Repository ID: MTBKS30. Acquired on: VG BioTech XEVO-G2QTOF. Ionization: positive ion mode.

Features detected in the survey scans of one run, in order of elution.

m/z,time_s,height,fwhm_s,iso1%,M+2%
371.203,266,6.7e2,3,-,-
606.267,266,6.1e2,3,-,-
604.257,266,4.3e2,2,-,-
652.226,266,7.4e2,2,-,-
151.112,266,4.6e2,2,-,-
532.178,267,5.3e2,2,-,-
251.142,267,4.9e2,1,-,-
192.146,267,3.9e2,3,-,-
210.153,267,7.1e2,1,-,-
1021.410,267,4.3e2,1,-,-
606.261,267,5.0e2,2,-,-
777.239,267,4.0e2,0,-,-
652.218,268,4.6e2,1,-,-
130.966,268,4.2e2,3,-,-
1019.419,268,5.8e2,1,-,-
666.232,268,3.9e2,1,-,-
210.158,268,4.5e2,1,-,-
609.162,268,5.6e2,3,-,-
209.150,269,1.1e3,1,-,-
583.220,269,8.8e2,2,33,-
141.091,269,4.1e2,1,-,-
565.215,269,5.2e2,1,-,-
197.117,269,4.6e2,1,-,-
251.141,269,5.0e2,1,-,-
433.121,269,4.9e2,1,41,-
606.273,269,3.9e2,1,56,-
565.209,269,6.5e2,0,-,-
652.231,269,4.0e2,1,-,-
836.266,270,4.9e2,1,-,-
130.964,270,3.9e2,2,-,-
433.110,270,6.2e2,2,-,-
836.296,270,5.9e2,1,-,-
130.008,270,3.8e2,1,-,-
648.149,270,4.5e2,3,-,-
251.138,270,4.1e2,1,-,-
664.204,270,8.3e2,2,26,-
836.277,271,7.6e2,1,25,-
1020.404,271,6.9e2,0,34,-
652.211,271,4.8e2,1,-,-
651.228,271,1.1e3,1,-,-
687.228,271,4.6e2,2,21,-
672.360,271,8.0e2,1,-,-
660.238,271,5.2e2,2,-,-
606.241,271,5.2e2,2,-,-
393.182,271,3.8e2,0,-,-
638.247,271,6.5e2,2,-,-
1295.411,271,4.4e2,1,-,-
652.224,272,5.7e2,1,-,-
509.182,272,4.9e2,2,-,-
618.238,272,4.8e2,2,-,-
690.229,272,7.0e2,1,-,-
672.372,272,5.6e2,1,-,-
576.270,272,6.3e2,4,-,-
135.080,272,4.5e2,3,-,-
411.167,272,8.2e2,1,-,-
149.131,272,8.0e2,3,-,-
417.271,272,5.5e2,1,-,-
193.153,272,4.8e2,1,-,-
393.190,272,5.7e2,1,-,-
607.247,272,4.4e2,1,-,-
134.104,272,8.5e2,3,-,-
173.131,272,7.4e2,2,-,-
779.256,273,9.4e2,2,-,-
163.145,273,5.0e2,2,-,-
424.117,273,4.6e2,3,-,-
625.156,273,4.0e2,2,-,-
135.116,273,3.9e2,2,-,-
582.293,273,6.7e2,2,-,-
664.198,273,4.2e2,2,-,-
691.218,273,4.4e2,2,-,-
660.253,273,4.3e2,2,-,-
371.211,273,7.7e2,1,-,-
607.274,273,4.5e2,2,44,-
410.166,273,1.0e3,3,-,-
594.320,273,6.9e2,1,-,-
652.229,273,6.5e2,1,-,-
1295.397,273,4.8e2,1,78,-
672.200,273,4.1e2,1,-,-
690.218,273,9.8e2,2,-,-
193.158,273,6.3e2,2,-,-
835.277,273,6.8e2,1,-,-
672.210,273,7.1e2,1,-,-
779.237,274,5.5e2,1,-,-
527.192,274,5.5e2,1,30,-
664.212,274,4.8e2,1,-,-
581.214,274,4.2e2,1,-,-
416.253,274,4.3e2,1,-,-
509.188,274,5.3e2,1,-,-
463.109,274,5.7e2,1,-,-
1020.395,275,3.8e2,1,-,-
705.247,275,4.6e2,1,-,-
678.239,276,4.1e2,3,-,-
606.266,276,7.4e2,1,-,-
606.248,276,4.6e2,1,-,-
235.170,276,4.0e2,3,-,-
664.204,276,7.8e2,2,-,-
169.976,276,3.8e2,1,-,-
705.243,276,9.3e2,1,-,-
219.173,276,4.2e2,2,18,-
705.217,276,3.9e2,1,-,-
836.277,277,8.1e2,2,-,-
201.163,277,5.2e2,4,22,-
486.240,277,4.0e2,1,-,-
651.205,277,4.5e2,1,-,-
169.049,277,4.8e2,2,-,-
636.247,278,4.5e2,1,-,-
657.359,278,5.7e2,1,-,-
486.233,278,4.9e2,3,-,-
779.245,278,5.0e2,1,-,-
130.966,278,4.2e2,1,-,-
835.288,279,5.3e2,1,-,-
251.137,279,5.0e2,3,-,-
779.269,279,4.2e2,2,-,-
233.189,279,4.2e2,1,-,-
604.247,279,5.7e2,1,48,-
604.256,279,1.1e3,4,-,-
779.256,279,9.8e2,3,-,-
652.231,279,9.7e2,1,34,-
636.249,279,5.0e2,2,-,-
567.299,279,6.2e2,2,28,-
158.002,279,7.3e2,5,-,-
779.270,279,5.1e2,1,-,-
1297.399,280,4.0e2,1,-,-
1280.417,280,6.3e2,2,40,-
590.273,280,3.8e2,1,-,-
605.264,280,4.9e2,2,-,-
590.278,280,7.1e2,3,33,26
1279.393,281,6.2e2,2,-,-
1295.401,281,5.6e2,1,91,-
636.215,281,5.5e2,1,-,-
110.020,282,4.7e2,2,-,-
648.290,283,5.0e2,3,-,-
201.169,283,4.0e2,2,-,-
836.299,283,4.0e2,2,-,-
877.767,283,3.9e2,1,-,-
765.281,283,4.1e2,1,-,-
630.270,283,4.6e2,4,-,-
562.221,283,4.2e2,1,-,-
816.276,283,4.3e2,1,-,-
636.252,283,6.0e2,3,-,-
636.239,283,4.8e2,1,-,-
546.206,284,5.5e2,1,-,-
665.218,284,3.8e2,1,-,-
625.162,284,4.6e2,0,-,-
818.280,284,1.0e3,4,-,-
877.569,284,3.8e2,3,-,-
664.195,284,1.0e3,1,-,-
816.262,284,3.9e2,2,-,-
819.269,284,3.9e2,2,59,-
602.228,284,4.0e2,1,-,-
878.163,284,4.0e2,1,-,-
788.316,285,5.3e2,1,-,-
602.248,285,5.0e2,2,-,-
877.970,285,4.1e2,3,-,-
835.301,285,3.8e2,1,-,-
209.153,285,8.2e2,3,15,-
818.304,285,6.1e2,1,-,-
621.259,285,5.5e2,2,-,-
648.278,285,6.1e2,2,-,-
439.202,285,4.6e2,1,-,-
545.196,285,8.4e2,2,-,-
133.102,285,4.5e2,2,-,-
219.174,285,7.2e2,6,-,-
566.221,285,5.7e2,2,-,-
690.236,285,5.2e2,1,-,-
877.586,285,4.6e2,1,-,-
878.364,285,3.8e2,1,-,-
787.309,286,1.0e3,4,-,-
201.164,286,6.4e2,6,22,-
133.098,286,4.0e2,1,-,-
439.201,286,6.0e2,1,-,-
690.220,286,5.6e2,1,-,-
806.331,286,5.0e2,3,-,-
635.236,286,7.1e2,1,-,-
819.283,286,5.1e2,1,-,-
541.210,286,4.4e2,1,-,-
566.212,286,4.3e2,2,47,-
606.268,286,3.9e2,1,-,-
636.238,287,4.1e2,1,-,-
602.234,287,3.8e2,1,-,-
835.278,287,3.9e2,1,-,-
1150.438,287,3.9e2,1,-,-
1104.417,287,6.4e2,2,59,20
1064.461,287,5.1e2,1,-,-
818.295,287,7.3e2,2,43,-
251.139,287,4.4e2,1,-,-
1064.450,287,4.0e2,2,50,-
779.255,287,5.8e2,0,-,-
805.298,288,5.5e2,1,-,-
779.269,288,1.1e3,1,37,23
778.253,288,8.7e2,1,-,-
620.242,288,8.7e2,1,-,-
1150.480,288,4.2e2,1,-,-
763.263,288,7.7e2,2,-,-
652.226,288,9.2e2,2,-,-
806.313,288,6.3e2,1,-,-
787.296,288,3.9e2,1,-,-
527.204,288,5.3e2,2,-,-
219.173,288,3.8e2,1,-,-
818.268,288,3.8e2,1,-,-
664.209,288,7.6e2,1,32,-
620.273,288,3.9e2,1,-,-
635.221,289,5.7e2,1,-,-
778.263,289,1.0e3,1,-,-
662.240,289,4.6e2,2,-,-
635.248,289,4.3e2,2,-,-
1296.384,289,4.5e2,1,-,-
158.001,289,5.1e2,1,-,-
758.266,289,4.8e2,1,-,-
1230.429,289,4.3e2,1,80,-
836.298,289,7.2e2,1,-,-
806.305,289,4.6e2,1,-,-
1338.449,289,4.3e2,2,-,-
578.411,289,3.9e2,1,-,-
778.254,290,6.4e2,1,-,-
1337.419,290,5.8e2,1,-,-
631.213,290,4.3e2,2,-,-
509.168,290,4.2e2,1,-,-
692.230,290,1.1e3,1,18,-
836.266,290,6.9e2,1,-,-
519.205,290,6.3e2,3,54,-
235.169,290,5.7e2,3,-,-
662.251,290,4.8e2,1,-,-
578.403,290,4.2e2,1,-,-
510.181,290,5.1e2,2,-,-
541.201,290,4.0e2,1,-,-
169.979,291,4.2e2,2,-,-
692.218,291,1.1e3,2,24,-
284.130,291,5.1e2,2,-,-
672.217,291,4.8e2,1,-,-
219.175,291,4.4e2,1,-,-
567.212,291,5.1e2,2,35,-
672.210,291,4.8e2,2,42,-
806.343,291,4.0e2,1,-,-
836.282,291,8.2e2,2,-,-
169.975,291,3.8e2,1,-,-
467.244,291,7.2e2,3,20,-
510.189,292,5.3e2,2,-,-
1337.412,292,4.8e2,1,63,-
1230.414,292,3.8e2,2,-,-
1337.452,292,4.3e2,1,-,-
209.152,292,4.5e2,4,-,-
836.289,292,6.4e2,1,-,-
805.309,292,5.3e2,1,-,-
632.195,292,4.4e2,1,-,-
652.213,292,6.0e2,1,-,-
112.018,292,5.2e2,2,-,-
130.008,292,4.7e2,1,-,-
1337.428,292,4.6e2,2,69,48
1174.393,293,3.9e2,2,-,-
818.262,293,8.5e2,1,-,-
1297.389,293,3.8e2,1,-,-
780.258,293,6.5e2,2,-,-
788.299,293,5.2e2,1,-,-
819.294,293,4.9e2,1,-,-
158.003,293,7.2e2,8,-,-
527.192,293,9.9e2,3,-,-
1274.370,294,4.3e2,2,-,-
652.213,294,8.9e2,2,-,-
818.295,294,5.2e2,1,-,-
1274.349,294,4.3e2,1,-,-
634.233,294,4.4e2,1,-,-
1105.424,294,9.2e2,2,-,-
788.312,294,5.0e2,1,-,-
788.301,295,3.8e2,2,-,-
779.240,295,8.2e2,1,-,-
130.967,295,4.1e2,1,-,-
458.209,295,3.8e2,1,-,-
483.202,295,8.0e2,2,-,-
495.175,295,5.8e2,1,-,-
265.181,295,5.4e2,1,-,-
787.312,295,9.7e2,2,-,-
235.171,295,3.9e2,1,-,-
630.287,296,4.4e2,0,-,-
1128.425,296,4.8e2,2,43,-
192.147,296,6.0e2,2,-,-
581.209,296,5.5e2,2,-,-
502.266,296,4.8e2,3,-,-
128.948,296,4.1e2,1,-,-
421.187,296,1.1e3,1,-,-
133.101,296,9.3e2,3,-,-
483.210,296,3.9e2,1,-,-
502.261,296,4.9e2,1,23,-
527.191,296,9.5e2,3,-,-
209.154,296,8.0e2,2,-,-
519.179,297,6.1e2,1,-,-
163.038,297,5.4e2,2,-,-
209.153,297,6.4e2,1,-,-
761.272,297,4.0e2,1,-,-
421.188,297,7.3e2,1,-,-
440.199,297,3.9e2,1,-,-
315.143,297,5.2e2,2,-,-
656.368,297,4.7e2,2,-,-
340.196,297,4.3e2,2,-,-
581.210,297,4.5e2,1,-,-
458.205,297,4.5e2,1,-,-
498.256,298,4.3e2,1,-,-
836.276,298,1.0e3,3,-,-
581.201,298,4.3e2,1,-,-
249.184,298,4.8e2,1,-,-
678.257,298,4.5e2,1,-,-
836.306,298,4.2e2,1,-,-
111.020,298,8.1e2,4,-,-
630.206,298,6.4e2,3,-,-
459.222,298,5.1e2,1,-,-
203.179,299,4.0e2,4,-,-
203.174,299,4.2e2,1,-,-
678.267,299,4.7e2,2,-,-
211.170,299,6.9e2,3,-,-
631.290,299,4.7e2,1,-,-
251.140,299,4.3e2,1,-,-
249.187,300,5.6e2,2,-,-
340.213,301,5.3e2,3,-,-
545.194,301,5.3e2,0,-,-
648.218,301,1.0e3,1,-,-
158.963,302,4.2e2,1,-,-
191.142,302,4.5e2,1,-,-
627.169,302,8.7e2,1,-,-
466.665,302,1.0e3,1,-,-
646.270,302,5.5e2,2,-,-
763.129,302,5.4e2,3,33,-
627.153,302,8.2e2,1,-,-
589.135,302,6.4e2,1,-,-
145.101,302,6.1e2,2,-,-
610.165,302,4.3e2,1,-,-
492.175,303,4.0e2,1,-,-
466.672,303,9.8e2,4,-,-
485.239,303,5.6e2,3,-,-
121.101,303,4.8e2,1,-,-
159.117,303,5.4e2,2,-,-
1171.356,303,4.5e2,3,-,-
1071.394,303,4.1e2,1,-,-
481.188,303,7.5e2,2,-,-
589.143,303,6.3e2,0,-,-
466.680,303,9.1e2,1,-,-
648.213,303,8.2e2,1,-,-
610.148,303,7.8e2,1,16,-
1152.344,303,1.1e3,3,-,-
648.189,303,7.9e2,1,-,-
467.176,303,7.5e2,4,-,-
344.150,303,6.0e2,2,-,-
587.248,303,5.1e2,3,-,-
589.136,304,6.4e2,1,32,25
666.188,304,6.3e2,4,-,-
648.178,304,5.3e2,2,57,-
1169.376,304,9.8e2,1,48,-
1170.356,304,1.1e3,2,-,-
547.203,304,4.0e2,1,-,-
1071.375,304,4.1e2,1,-,-
344.153,304,5.1e2,0,-,-
666.201,304,4.1e2,1,-,-
631.259,304,3.9e2,1,-,-
778.246,305,3.8e2,1,-,-
481.177,305,6.3e2,2,-,-
726.385,305,7.9e2,1,-,-
1250.325,305,9.7e2,2,-,-
441.305,305,5.1e2,2,-,-
648.165,305,4.5e2,1,-,-
632.273,305,8.0e2,1,-,-
777.246,305,7.2e2,1,-,-
191.146,305,3.9e2,1,-,-
249.149,305,9.3e2,3,-,-
777.274,305,4.1e2,1,-,-
511.192,306,7.9e2,4,-,-
191.143,306,8.4e2,3,-,-
627.154,306,8.0e2,2,-,-
449.232,306,4.3e2,1,-,-
546.197,306,3.9e2,1,-,-
627.175,306,7.3e2,2,-,-
648.213,306,5.7e2,1,-,-
481.179,306,9.8e2,1,-,-
268.134,306,9.7e2,1,-,-
292.637,306,4.3e2,1,-,-
726.378,306,7.6e2,1,-,-
249.155,306,4.4e2,0,-,-
1259.389,306,4.1e2,1,-,-
111.019,306,4.4e2,2,-,-
468.249,306,4.2e2,2,-,-
725.361,306,8.8e2,1,-,-
649.281,307,5.7e2,1,-,-
1134.347,307,4.3e2,1,53,-
158.961,307,4.6e2,2,-,-
284.129,307,4.3e2,1,-,-
268.132,307,6.5e2,1,-,-
1133.314,307,5.4e2,1,-,-
483.207,307,4.0e2,1,-,-
613.208,307,7.2e2,1,-,-
1134.331,307,6.8e2,1,-,-
614.195,307,5.8e2,3,-,-
650.185,307,6.3e2,1,-,-
1140.392,307,4.6e2,2,-,-
467.243,308,7.0e2,1,-,-
1133.330,308,9.1e2,3,-,-
1239.382,308,4.2e2,1,83,-
550.208,308,5.0e2,1,-,-
1239.360,308,4.2e2,1,84,-
623.145,308,6.3e2,1,-,-
333.096,308,4.6e2,2,-,-
591.145,308,5.7e2,2,-,-
219.173,308,4.8e2,0,-,-
